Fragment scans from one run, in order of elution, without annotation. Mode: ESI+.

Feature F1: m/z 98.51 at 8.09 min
>50%: [87.005]
15-50%: [81.071]
<15%: [92.896]

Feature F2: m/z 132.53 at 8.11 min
>50%: [89.002]
15-50%: [117.960; 98.008]
<15%: [121.966; 118.968; 88.022; 88.005; 86.097]

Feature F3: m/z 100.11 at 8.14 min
>50%: [89.002; 88.005; 83.086]
15-50%: [100.112; 98.008; 97.010]

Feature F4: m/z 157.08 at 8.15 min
>50%: [115.964]
15-50%: [157.084; 133.975]

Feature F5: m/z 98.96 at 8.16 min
>50%: [88.005]
15-50%: [97.010]
<15%: [87.005; 81.070]

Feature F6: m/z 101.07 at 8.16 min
>50%: [101.071]
15-50%: [89.002]
<15%: [99.006; 98.008; 90.001; 84.089; 83.050]

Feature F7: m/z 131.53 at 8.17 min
>50%: [88.005]
15-50%: [121.966; 115.964; 97.010]
<15%: [116.972; 86.097]

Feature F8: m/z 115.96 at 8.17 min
>50%: [92.949]
<15%: [98.072; 93.037]

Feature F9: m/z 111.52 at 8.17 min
>50%: [89.002; 88.005]
15-50%: [97.010]
<15%: [98.008]

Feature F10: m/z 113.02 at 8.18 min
>50%: [90.001]
15-50%: [99.007; 89.002]
<15%: [95.050]

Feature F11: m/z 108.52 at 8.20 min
>50%: [88.005]
15-50%: [102.156; 82.464; 80.469]

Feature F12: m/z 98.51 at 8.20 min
>50%: [87.005]
15-50%: [81.070]
<15%: [91.890; 83.028]

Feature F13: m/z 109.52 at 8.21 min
>50%: [87.005]
<15%: [85.007]

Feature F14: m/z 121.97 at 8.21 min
>50%: [121.966]
<15%: [103.956; 95.061]

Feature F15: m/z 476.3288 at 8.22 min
>50%: [347.177]
15-50%: [291.115]
<15%: [403.239; 235.052]

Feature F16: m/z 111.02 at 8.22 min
>50%: [88.005]
15-50%: [97.010]

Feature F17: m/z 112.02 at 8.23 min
>50%: [89.002]
15-50%: [98.008]
<15%: [88.005]

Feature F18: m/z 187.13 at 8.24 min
>50%: [118.967; 117.960; 116.952; 88.022]
15-50%: [187.126; 163.965; 145.954; 134.962; 119.975]
<15%: [141.983; 135.970; 100.957; 83.086]

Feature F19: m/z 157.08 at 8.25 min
>50%: [157.084; 115.964]
15-50%: [133.975]
<15%: [92.949]

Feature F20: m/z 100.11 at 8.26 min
>50%: [89.002; 83.086]
15-50%: [100.112; 98.008; 88.005]
<15%: [97.010]

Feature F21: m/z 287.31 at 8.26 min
>50%: [287.314]
15-50%: [235.896; 85.102]
<15%: [240.874; 111.117; 86.105]

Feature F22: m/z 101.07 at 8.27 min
>50%: [101.071]
15-50%: [89.002]
<15%: [99.006; 98.008; 90.001; 84.089; 83.050]

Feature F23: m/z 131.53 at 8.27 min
>50%: [88.005]
15-50%: [121.966; 115.964; 97.010]
<15%: [116.972]

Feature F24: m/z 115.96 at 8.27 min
>50%: [92.949]
15-50%: [98.072]
<15%: [86.102]

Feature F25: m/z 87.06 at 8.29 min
>50%: [84.068]

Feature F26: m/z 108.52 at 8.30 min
>50%: [88.005; 86.007; 85.007]

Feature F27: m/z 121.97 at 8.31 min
>50%: [121.966]
<15%: [120.039; 105.070; 103.956; 94.066]

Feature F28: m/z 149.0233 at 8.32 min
>50%: [149.023]
<15%: [121.966; 121.103; 121.028]

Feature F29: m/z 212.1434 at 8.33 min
>50%: [212.143; 91.055]
15-50%: [181.101]
<15%: [120.081]

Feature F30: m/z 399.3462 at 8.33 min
>50%: [129.054; 111.044; 101.060]
15-50%: [85.102]
<15%: [381.315; 323.695; 248.045; 215.072; 147.065; 139.988; 98.089; 91.063; 83.050]

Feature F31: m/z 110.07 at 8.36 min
>50%: [110.072]
15-50%: [87.005]
<15%: [93.045]

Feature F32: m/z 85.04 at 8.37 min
>50%: [85.077; 85.040]
15-50%: [85.048]

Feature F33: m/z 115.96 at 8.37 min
>50%: [115.964; 92.949]
15-50%: [98.072; 93.037]
<15%: [88.076]

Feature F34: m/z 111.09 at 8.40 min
>50%: [88.005]
15-50%: [111.092; 97.010]

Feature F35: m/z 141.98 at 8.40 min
>50%: [118.967]
15-50%: [100.087; 100.051]
<15%: [113.964]

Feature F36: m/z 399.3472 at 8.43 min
>50%: [129.055; 111.044; 101.060]
15-50%: [147.065; 85.102]
<15%: [83.050]

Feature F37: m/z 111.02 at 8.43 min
>50%: [88.005]
15-50%: [97.010]

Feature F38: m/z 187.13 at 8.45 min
>50%: [187.126; 117.960; 116.952; 88.022]
15-50%: [163.965; 145.954; 134.962; 119.975; 118.967]
<15%: [141.983; 135.970; 100.957; 83.086]

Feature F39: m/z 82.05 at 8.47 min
>50%: [82.066; 82.053]
15-50%: [82.049; 81.045]

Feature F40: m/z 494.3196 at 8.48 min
>50%: [365.167; 309.105]
15-50%: [253.042]

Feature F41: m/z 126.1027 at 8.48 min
>50%: [126.103]
15-50%: [109.076; 85.077]
<15%: [99.092; 96.081; 86.084; 84.946; 84.081; 84.056; 83.061; 82.066]

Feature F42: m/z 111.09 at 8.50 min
>50%: [111.092; 88.005]
15-50%: [97.010]

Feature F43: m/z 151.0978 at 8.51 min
>50%: [151.098; 111.079; 110.072]
<15%: [134.071; 124.087; 109.076; 107.086; 93.070; 84.056; 83.061]

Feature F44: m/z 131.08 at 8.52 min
>50%: [88.005]
15-50%: [115.964; 97.010]
<15%: [116.972; 89.940; 85.076]

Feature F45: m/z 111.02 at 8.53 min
>50%: [88.005]
15-50%: [97.010]
<15%: [94.066]

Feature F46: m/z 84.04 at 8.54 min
>50%: [84.045]
<15%: [84.081; 84.064; 84.056]

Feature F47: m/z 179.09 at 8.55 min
>50%: [137.082]
15-50%: [179.093; 95.061]

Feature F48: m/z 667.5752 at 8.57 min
>50%: [667.577; 485.374]
15-50%: [303.171; 171.014]
<15%: [406.694; 153.003; 127.947]

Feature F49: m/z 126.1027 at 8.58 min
>50%: [126.103]
15-50%: [109.076; 85.077]
<15%: [99.092; 98.072; 96.081; 86.084; 85.040; 84.081; 84.069; 84.056; 83.061; 82.066; 81.045]

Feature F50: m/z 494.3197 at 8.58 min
>50%: [365.167; 309.105]
15-50%: [253.042]

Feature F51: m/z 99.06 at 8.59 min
>50%: [82.066]
15-50%: [88.005; 81.070]
<15%: [97.010]

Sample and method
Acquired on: Q Exactive
Preparation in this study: Grown on ISP2 agar 6 days; extracted with butanol or methanol; Q Exactive LC-MS/MS.
Medium: ISP2 agar
Time: 6 days
Run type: medium control
Strain: J1074
Data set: Streptomyces albus J1074
MassIVE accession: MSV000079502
